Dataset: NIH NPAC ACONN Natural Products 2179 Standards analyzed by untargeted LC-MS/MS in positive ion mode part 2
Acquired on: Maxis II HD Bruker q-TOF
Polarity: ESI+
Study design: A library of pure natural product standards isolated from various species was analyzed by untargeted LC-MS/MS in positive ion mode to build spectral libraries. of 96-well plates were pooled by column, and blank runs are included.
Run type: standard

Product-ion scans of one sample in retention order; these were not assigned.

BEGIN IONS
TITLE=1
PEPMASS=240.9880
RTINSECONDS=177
79.020 33
81.014 35
84.958 999
94.885 20
102.971 251
103.980 26
116.966 30
118.951 27
120.980 188
129.916 59
134.977 50
138.992 63
140.006 95
140.854 50
140.999 36
150.950 33
152.002 145
160.946 48
161.015 46
162.975 378
163.027 66
170.011 65
171.008 43
171.033 49
178.981 57
180.985 495
184.982 59
188.022 45
198.947 38
198.998 189
206.985 26
END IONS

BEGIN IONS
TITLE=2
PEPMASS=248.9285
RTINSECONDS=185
90.905 45
92.901 261
95.006 51
108.914 98
109.914 57
110.912 170
114.969 61
119.084 45
125.004 44
128.920 153
131.927 46
135.931 53
143.013 152
145.977 49
146.932 95
152.021 48
152.947 48
153.877 91
155.892 394
156.947 77
159.008 77
168.915 83
170.917 591
170.982 84
171.904 140
173.902 509
186.906 51
186.927 324
187.001 66
188.925 999
191.908 151
195.930 47
206.936 91
212.983 44
245.030 49
248.931 47
END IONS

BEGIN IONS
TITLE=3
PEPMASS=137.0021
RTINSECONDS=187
71.006 26
76.997 104
77.987 374
78.014 22
80.052 28
86.003 154
86.993 999
87.926 89
87.993 101
92.914 31
93.010 29
95.009 946
95.979 32
95.999 888
97.987 21
98.023 20
100.995 29
102.951 35
104.014 350
105.016 25
108.013 21
116.006 95
117.005 25
118.944 43
125.011 57
END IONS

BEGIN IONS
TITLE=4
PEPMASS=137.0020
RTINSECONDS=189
74.012 23
74.974 30
76.999 110
77.987 284
78.992 35
79.020 63
80.003 29
86.003 421
86.992 999
87.073 23
87.927 56
87.999 58
94.923 23
94.983 21
95.009 913
95.972 22
95.999 956
97.001 101
102.948 33
104.014 616
105.012 98
107.993 30
108.999 34
109.987 23
116.005 60
118.946 37
125.012 41
END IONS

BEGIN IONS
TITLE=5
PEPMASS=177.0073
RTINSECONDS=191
76.999 53
77.989 81
86.003 298
86.971 20
86.993 171
87.995 65
91.053 25
95.008 999
96.007 354
97.004 109
104.014 559
105.012 134
106.015 27
107.998 29
108.993 75
110.986 21
116.006 232
117.004 222
118.000 88
125.011 140
126.008 116
137.999 25
146.005 29
147.005 193
END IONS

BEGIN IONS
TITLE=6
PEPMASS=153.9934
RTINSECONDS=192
76.930 147
78.996 250
79.021 639
80.020 147
87.906 156
97.008 999
108.991 65
123.008 106
124.990 178
130.957 125
134.913 117
138.947 87
140.977 246
141.017 305
151.953 74
END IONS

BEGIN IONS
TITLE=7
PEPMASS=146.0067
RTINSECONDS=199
72.940 244
76.997 199
77.993 217
79.015 118
86.990 999
87.906 66
88.967 263
90.947 592
95.011 803
95.999 865
97.914 63
99.006 147
100.942 148
101.923 270
101.940 104
103.945 74
104.016 196
104.109 125
105.916 139
108.956 153
110.956 136
113.965 175
115.977 386
116.005 196
116.910 596
116.976 72
117.910 86
117.968 136
118.928 221
125.009 173
134.922 564
135.919 256
136.917 390
END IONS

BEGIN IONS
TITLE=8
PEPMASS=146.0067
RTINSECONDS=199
70.952 84
71.928 55
72.936 128
76.996 114
77.987 136
78.014 52
79.021 41
86.004 345
86.993 449
87.996 27
88.967 181
90.947 357
91.949 46
94.984 36
95.009 999
95.998 460
97.003 46
104.013 497
104.911 49
106.997 24
108.956 96
115.980 44
116.007 31
116.906 178
116.986 63
117.056 36
118.927 36
120.942 38
123.991 50
124.989 47
133.945 38
134.897 24
134.919 291
135.923 79
136.919 45
END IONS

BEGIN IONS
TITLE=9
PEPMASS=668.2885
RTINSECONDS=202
105.034 617
113.058 206
125.059 137
145.088 314
187.021 167
190.049 266
218.986 167
233.034 139
235.041 206
237.024 286
237.072 679
247.151 162
253.056 221
255.027 155
257.072 139
273.064 157
307.166 421
309.108 147
321.050 193
325.183 195
399.140 207
417.173 145
454.195 149
487.952 193
491.138 148
515.202 144
523.169 300
524.196 223
589.114 154
591.154 149
629.782 145
633.213 244
635.260 156
649.242 795
650.245 305
668.293 999
END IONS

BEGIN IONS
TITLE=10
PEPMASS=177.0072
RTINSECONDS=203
76.998 68
78.990 37
86.004 256
86.999 142
87.996 69
91.053 46
95.009 999
96.003 251
97.004 92
97.997 23
102.955 23
104.015 668
105.012 100
106.011 32
106.999 30
107.993 31
108.994 98
109.988 23
116.005 246
117.004 209
118.001 115
120.965 36
125.011 123
126.010 65
142.975 20
146.007 61
147.005 106
END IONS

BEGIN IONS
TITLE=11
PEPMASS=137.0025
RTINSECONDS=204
69.989 24
74.012 23
76.998 55
77.988 175
78.991 24
84.961 32
86.003 239
86.992 588
87.998 56
92.060 23
94.867 35
95.009 999
95.968 37
95.999 498
97.003 131
97.996 22
104.015 465
105.020 29
106.007 29
108.009 24
116.007 63
116.099 35
125.010 60
END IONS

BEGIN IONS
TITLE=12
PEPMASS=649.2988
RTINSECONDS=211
95.049 167
145.087 93
163.025 128
176.986 100
187.027 124
190.051 159
209.143 88
217.039 161
225.133 137
231.018 88
237.027 188
237.069 312
243.140 100
246.075 194
247.145 93
249.168 183
250.169 116
261.155 125
273.065 136
289.063 94
291.177 294
292.170 89
309.187 262
327.187 149
335.218 342
337.235 999
338.230 112
355.234 995
356.233 168
451.252 162
466.225 94
488.239 172
523.175 364
565.156 99
603.289 105
649.301 689
END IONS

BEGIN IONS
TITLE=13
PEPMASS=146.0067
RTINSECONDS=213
70.955 172
71.928 494
77.988 429
78.014 168
86.906 236
87.108 130
88.966 314
90.933 185
90.950 999
95.012 804
95.998 807
96.995 372
97.902 289
102.111 71
102.953 218
104.058 127
105.009 245
105.069 160
106.049 254
106.935 234
106.985 202
108.919 75
108.961 117
110.109 225
116.004 354
116.911 377
117.893 124
118.905 204
118.925 143
119.933 148
120.965 440
134.919 702
136.921 130
137.943 195
END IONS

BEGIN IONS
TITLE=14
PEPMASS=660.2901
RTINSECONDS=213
95.047 39
97.063 62
105.035 205
113.060 69
145.089 62
157.100 48
158.996 49
163.026 41
171.113 41
190.050 188
215.142 47
217.037 43
219.015 69
237.029 157
237.071 384
239.058 39
246.075 78
253.085 78
267.170 44
291.176 74
305.055 40
379.095 54
473.132 77
505.151 71
506.188 47
523.170 151
524.171 43
530.191 39
565.172 56
588.246 75
599.772 44
627.201 91
633.212 39
649.238 183
650.240 61
660.291 999
END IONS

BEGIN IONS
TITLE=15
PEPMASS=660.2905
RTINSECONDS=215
95.051 61
97.066 81
105.034 84
105.071 58
113.060 92
121.103 52
145.087 81
190.049 141
199.029 56
201.007 43
209.133 49
217.037 119
219.017 117
221.129 52
237.027 162
237.071 399
246.075 137
248.156 43
249.162 91
253.074 49
255.042 45
271.045 42
281.190 42
305.050 56
309.188 61
313.095 43
325.133 47
329.088 46
473.132 99
505.159 120
523.171 182
524.180 51
565.180 43
627.197 50
649.242 250
660.296 999
END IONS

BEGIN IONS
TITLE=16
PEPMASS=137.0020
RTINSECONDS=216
74.976 24
76.998 55
77.968 68
77.988 380
78.991 66
80.015 48
86.004 310
86.050 49
86.994 859
87.997 44
89.995 55
91.051 46
94.091 37
95.009 999
95.997 994
97.004 193
102.953 38
104.015 394
106.007 44
107.000 50
108.029 38
116.005 169
118.949 36
120.947 22
121.989 42
125.018 114
END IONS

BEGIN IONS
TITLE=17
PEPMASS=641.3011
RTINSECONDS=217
95.049 41
97.066 89
105.069 38
113.059 109
127.074 35
143.085 42
145.085 86
177.008 59
187.029 43
190.048 99
193.040 62
209.135 35
217.039 59
219.017 61
219.058 35
235.149 47
237.031 121
237.071 194
246.076 59
251.178 45
253.086 57
293.187 33
303.039 36
305.053 53
323.067 36
329.094 39
379.092 52
473.137 74
480.239 80
505.159 124
523.172 87
569.264 52
569.772 65
605.218 52
625.290 62
641.304 999
END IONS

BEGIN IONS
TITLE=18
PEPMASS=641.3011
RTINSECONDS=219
83.047 94
95.049 119
97.064 107
107.086 59
113.061 135
145.083 86
145.101 73
157.102 117
190.050 118
194.107 105
198.050 68
199.034 61
201.011 69
205.039 97
217.037 125
219.017 141
235.052 62
235.156 77
237.030 177
237.071 438
246.077 93
257.067 75
293.188 115
379.092 85
421.100 60
473.141 84
480.241 155
480.750 132
505.162 144
523.176 209
553.249 125
569.276 98
605.214 141
625.299 106
625.792 59
641.305 999
END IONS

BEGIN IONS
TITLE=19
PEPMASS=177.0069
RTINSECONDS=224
69.992 23
76.998 33
77.987 43
78.988 36
86.002 339
86.120 23
86.996 118
87.992 83
91.055 37
95.009 999
96.005 337
97.004 80
97.994 21
104.014 561
105.013 67
107.002 47
107.997 74
108.992 62
116.006 268
117.003 150
118.001 166
118.945 29
118.993 55
125.012 74
126.008 87
127.004 35
146.007 87
147.004 49
END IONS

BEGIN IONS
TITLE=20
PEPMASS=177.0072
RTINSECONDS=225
76.997 67
77.988 68
77.999 65
79.021 36
85.957 22
86.002 212
86.998 184
87.992 61
91.051 74
95.009 999
95.979 24
96.007 335
97.005 102
98.002 23
104.014 565
105.013 163
106.999 32
107.998 39
108.993 132
116.006 261
116.063 25
117.004 346
118.000 121
118.946 31
118.996 34
125.010 77
126.010 92
127.006 37
137.993 30
146.009 64
147.001 63
END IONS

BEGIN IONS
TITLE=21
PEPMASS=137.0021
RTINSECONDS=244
71.009 152
77.988 356
78.993 156
80.013 195
86.001 276
86.992 981
88.935 59
95.009 999
95.997 805
98.086 49
100.988 114
102.969 56
104.015 695
106.992 151
116.009 275
125.011 58
END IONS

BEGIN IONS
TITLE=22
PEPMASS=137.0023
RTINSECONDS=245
76.996 222
77.986 127
86.992 458
87.997 183
91.951 125
95.008 999
95.041 186
95.996 446
102.951 80
103.920 69
104.014 215
108.009 191
115.923 75
116.005 273
116.146 34
END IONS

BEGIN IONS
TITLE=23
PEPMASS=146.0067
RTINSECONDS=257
77.005 66
77.987 117
86.001 250
88.967 107
90.948 90
95.009 999
95.133 74
96.000 146
99.958 89
100.941 58
104.012 110
104.098 125
123.967 86
131.049 62
134.923 76
END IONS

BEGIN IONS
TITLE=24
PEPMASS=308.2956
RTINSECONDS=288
72.044 533
81.067 33
82.066 50
83.081 36
91.055 37
95.085 39
98.097 34
100.076 108
109.099 89
114.092 251
115.093 31
119.085 38
128.106 149
135.044 36
135.116 29
142.123 230
143.111 31
149.110 33
160.913 43
161.061 36
163.038 69
168.139 34
170.153 47
177.131 39
198.189 156
202.126 36
212.200 49
218.871 94
224.199 78
226.202 30
226.221 45
230.867 33
265.249 33
266.239 30
290.832 33
308.296 999
END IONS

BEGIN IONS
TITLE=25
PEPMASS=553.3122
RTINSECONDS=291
79.019 34
147.117 41
175.011 50
223.066 37
225.040 39
251.046 819
252.054 128
307.049 25
307.109 561
308.116 80
363.132 64
363.172 999
364.181 136
419.234 646
420.236 52
475.295 240
476.298 42
END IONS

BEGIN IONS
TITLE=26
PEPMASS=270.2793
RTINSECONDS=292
116.873 125
116.967 60
128.972 75
146.986 126
183.956 54
186.123 107
215.978 96
257.734 67
270.276 999
END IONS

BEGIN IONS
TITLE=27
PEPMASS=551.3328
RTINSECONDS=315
71.085 46
105.038 33
115.961 72
147.119 211
171.095 30
174.045 31
181.000 53
181.992 29
200.077 33
243.987 34
249.070 845
250.074 89
251.046 106
253.999 32
282.290 36
286.005 33
291.133 28
297.299 40
298.348 133
304.998 37
305.128 850
306.131 111
361.193 914
362.198 128
373.011 42
402.856 37
415.030 33
417.257 871
418.258 166
419.233 68
441.259 51
473.223 90
473.321 999
474.103 31
474.320 225
476.002 33
END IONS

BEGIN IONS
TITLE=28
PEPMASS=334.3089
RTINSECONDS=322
119.988 86
122.096 124
122.941 94
130.981 108
145.105 166
149.043 49
152.932 55
153.173 75
153.958 84
168.879 151
221.098 103
231.002 89
250.872 136
271.943 114
278.085 239
292.101 74
293.104 67
305.931 88
327.686 81
334.309 999
END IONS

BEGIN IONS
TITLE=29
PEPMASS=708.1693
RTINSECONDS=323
75.031 14
119.087 12
133.974 23
144.104 13
151.069 16
167.057 14
203.147 13
222.972 13
225.039 12
227.043 27
235.243 12
240.095 15
277.181 12
286.034 13
287.026 27
288.004 25
294.941 12
299.063 15
301.058 17
352.013 12
355.070 11
357.066 12
358.069 28
360.014 21
360.061 22
365.152 19
372.096 16
379.206 15
379.318 13
433.096 23
470.794 15
548.287 12
627.093 19
678.623 14
689.752 17
708.170 999
END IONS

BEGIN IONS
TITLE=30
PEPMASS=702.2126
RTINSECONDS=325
73.047 330
91.056 216
149.047 308
167.056 198
207.035 121
223.066 337
224.058 94
225.042 584
226.039 214
227.031 119
239.098 123
266.995 89
281.053 220
283.030 211
285.010 635
286.001 72
297.060 82
297.088 92
299.060 999
300.055 164
303.019 91
341.014 74
343.997 120
355.071 744
356.074 196
357.074 88
359.029 319
360.027 79
361.031 70
371.100 463
372.102 83
373.098 93
429.083 323
431.089 65
445.129 158
486.580 122
END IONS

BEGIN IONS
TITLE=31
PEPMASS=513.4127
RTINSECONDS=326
81.027 25
121.963 18
123.069 20
135.930 12
161.012 21
169.085 21
177.049 22
195.864 9
198.985 16
216.919 10
218.920 15
219.000 11
226.941 19
228.962 14
259.112 13
267.122 12
289.175 18
298.830 13
298.873 16
305.846 15
308.803 11
309.183 17
309.822 12
336.799 13
343.356 29
354.819 14
364.745 24
381.803 16
419.173 17
426.803 24
450.083 20
489.794 26
490.772 10
495.205 15
496.389 16
513.414 999
END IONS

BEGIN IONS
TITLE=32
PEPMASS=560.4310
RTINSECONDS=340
74.003 96
89.065 104
103.040 77
133.108 100
144.041 76
147.089 89
147.115 207
148.085 71
151.098 94
175.111 239
218.154 113
240.198 109
247.204 130
274.190 105
280.297 261
282.317 881
283.016 73
283.320 137
290.189 196
298.314 151
335.094 70
350.341 206
351.345 159
363.001 77
430.150 78
483.834 81
492.566 68
498.426 388
499.435 100
514.161 181
514.420 157
515.434 71
516.440 117
521.366 102
532.958 76
560.431 999
END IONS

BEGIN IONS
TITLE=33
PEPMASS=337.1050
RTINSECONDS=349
131.060 73
135.116 67
156.965 48
198.960 49
220.033 110
278.074 50
283.091 70
305.099 79
321.317 153
332.870 57
337.104 999
END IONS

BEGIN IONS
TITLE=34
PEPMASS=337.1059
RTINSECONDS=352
83.084 53
150.935 95
152.949 115
153.958 87
154.947 148
155.986 109
157.013 108
162.944 64
170.958 58
174.967 39
174.990 61
180.944 80
198.950 77
201.857 52
205.078 75
235.130 80
239.035 65
259.129 59
264.109 84
270.889 82
291.969 109
321.092 63
337.107 999
END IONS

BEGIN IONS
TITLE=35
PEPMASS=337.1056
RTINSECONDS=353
79.017 134
152.948 196
155.981 90
160.087 93
180.947 50
180.995 121
184.887 94
191.004 109
203.025 98
204.886 71
205.086 101
212.954 72
214.110 131
232.868 201
258.927 102
260.935 115
296.323 53
308.898 60
337.104 999
END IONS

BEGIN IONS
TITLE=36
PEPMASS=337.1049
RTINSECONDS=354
122.934 50
124.937 53
128.984 52
135.083 120
140.977 47
153.997 102
154.964 56
156.965 41
168.980 83
170.957 53
201.943 58
212.959 47
218.870 41
254.837 68
254.875 64
259.981 50
272.883 80
296.328 54
319.016 45
319.181 83
321.111 85
322.113 69
331.335 48
334.759 71
337.106 999
END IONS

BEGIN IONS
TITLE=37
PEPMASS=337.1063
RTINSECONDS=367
79.022 723
102.054 423
124.939 293
135.006 562
142.976 444
143.015 300
152.948 367
154.948 451
155.988 206
169.027 335
170.968 999
174.989 342
184.887 332
198.962 384
208.970 419
237.115 255
263.117 451
282.283 203
320.092 374
END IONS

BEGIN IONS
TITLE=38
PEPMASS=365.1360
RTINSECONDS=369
85.104 43
117.958 30
124.039 33
131.002 28
135.971 43
140.068 37
154.944 71
155.957 113
156.923 33
157.958 28
172.964 57
176.964 52
196.994 43
213.871 57
226.879 38
230.882 28
230.960 30
239.938 57
241.847 26
243.100 29
248.086 27
259.852 26
272.883 30
289.182 36
290.894 94
300.878 270
301.889 41
302.878 25
304.992 29
318.882 67
338.193 29
342.007 55
365.136 999
END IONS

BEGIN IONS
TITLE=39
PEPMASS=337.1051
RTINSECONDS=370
83.085 115
93.074 71
95.079 95
105.072 81
135.003 82
147.071 85
152.954 144
154.934 102
155.996 103
158.926 50
170.964 49
172.979 65
180.948 49
187.950 67
190.902 42
193.068 81
198.954 117
211.095 84
212.867 70
232.989 74
249.188 99
255.066 35
258.959 40
259.281 49
260.953 108
268.964 45
276.979 55
279.078 63
289.032 72
320.089 135
334.711 50
337.104 999
END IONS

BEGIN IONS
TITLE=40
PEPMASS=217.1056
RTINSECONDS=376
73.106 91
80.946 230
94.890 42
142.946 56
152.947 69
153.937 48
167.074 90
169.919 59
217.104 999
END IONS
